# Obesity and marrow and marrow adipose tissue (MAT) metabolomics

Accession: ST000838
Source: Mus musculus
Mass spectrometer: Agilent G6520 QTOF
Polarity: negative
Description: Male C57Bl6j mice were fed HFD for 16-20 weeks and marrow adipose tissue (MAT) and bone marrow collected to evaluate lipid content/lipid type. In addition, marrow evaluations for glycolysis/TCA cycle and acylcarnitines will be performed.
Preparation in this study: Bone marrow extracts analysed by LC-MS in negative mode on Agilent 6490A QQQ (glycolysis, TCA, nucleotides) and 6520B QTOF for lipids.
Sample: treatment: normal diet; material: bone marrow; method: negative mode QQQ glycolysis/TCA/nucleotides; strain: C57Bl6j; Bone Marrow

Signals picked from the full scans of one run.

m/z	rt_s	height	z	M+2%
740.683	618	1.0e3	-	-
230.971	619	1.8e3	-	-
334.228	620	3.8e3	2	-
255.014	620	3.4e3	-	-
337.019	620	1.6e3	-	-
238.965	620	1.1e3	-	-
682.713	621	1.8e3	-	-
516.858	621	1.6e3	-	-
298.843	621	1.4e3	-	-
258.989	621	1.1e3	-	-
306.856	622	3.3e3	-	-
253.219	622	2.6e3	-	-
691.446	622	1.5e3	-	-
566.766	622	1.4e3	-	-
124.009	623	3.2e3	-	-
730.721	623	1.4e3	-	-
195.052	623	1.1e3	-	-
412.821	626	2.9e3	-	-
518.785	626	2.3e3	-	-
460.821	626	1.7e3	-	-
530.742	626	1.1e3	-	-
304.037	627	4.6e3	-	-
510.775	627	2.2e3	-	-
614.751	627	1.7e3	-	-
394.856	627	1.5e3	-	-
296.846	627	1.5e3	-	-
428.853	627	1.5e3	-	-
828.676	627	1.0e3	-	-
586.698	627	1.0e3	-	-
308.102	628	2.7e3	-	-
131.047	628	1.4e3	-	-
500.821	628	1.2e3	-	-
1048.608	628	1.1e3	-	-
305.025	629	2.2e3	-	-
263.013	629	2.1e3	-	-
566.775	629	1.5e3	-	-
468.854	629	1.3e3	-	-
180.068	629	1.1e3	-	-
534.820	630	1.0e3	-	-
288.892	631	2.6e3	-	-
298.842	631	1.5e3	-	-
460.812	631	1.4e3	-	-
522.863	631	1.1e3	-	-
655.448	632	4.2e3	1	14
111.021	632	4.1e3	-	-
244.966	632	1.1e3	-	-
296.928	632	1.0e3	-	-
824.724	633	1.1e3	-	-
664.750	634	1.6e3	-	-
232.093	634	1.1e3	-	-
168.991	634	1.1e3	-	-
455.156	635	1.2e3	-	-
530.736	635	1.1e3	-	-
730.714	637	1.8e3	-	-
740.670	637	1.1e3	-	-
402.812	638	2.3e3	-	-
484.816	638	1.1e3	-	-
570.734	639	1.0e3	-	-
320.976	640	1.1e3	-	-
622.755	641	1.8e3	-	-
195.055	641	1.7e3	-	-
444.822	641	1.1e3	-	-
532.822	641	1.1e3	-	-
574.751	642	2.2e3	-	-
720.711	642	1.3e3	-	-
162.961	643	4.1e3	-	-
670.759	643	1.3e3	-	-
826.675	643	1.1e3	-	-
143.004	644	1.5e3	-	-
394.857	644	1.1e3	-	-
632.711	644	1.1e3	-	-
641.431	645	1.7e3	1	-
604.788	645	1.6e3	-	-
566.767	645	1.3e3	-	-
248.896	646	2.7e3	-	-
518.780	646	1.9e3	-	-
422.775	646	1.8e3	-	-
530.743	647	1.0e3	-	-
486.814	649	1.1e3	-	-
220.921	650	2.5e3	-	-
346.930	650	1.0e3	-	-
622.756	651	1.9e3	-	-
558.778	652	1.5e3	-	-
241.095	652	1.0e3	-	-
143.008	653	1.4e3	-	-
282.253	654	1.5e3	-	-
614.742	655	1.6e3	-	-
670.762	656	1.1e3	-	-
240.884	657	3.8e3	-	-
260.848	657	1.6e3	-	-
296.847	658	2.0e3	-	-
568.737	658	1.8e3	-	-
316.809	658	1.6e3	-	-
836.671	658	1.1e3	-	-
674.702	658	1.1e3	-	-
304.859	659	5.0e3	-	-
634.708	659	1.5e3	-	-
480.734	659	1.3e3	-	-
566.759	659	1.3e3	-	-
578.733	659	1.0e3	-	-
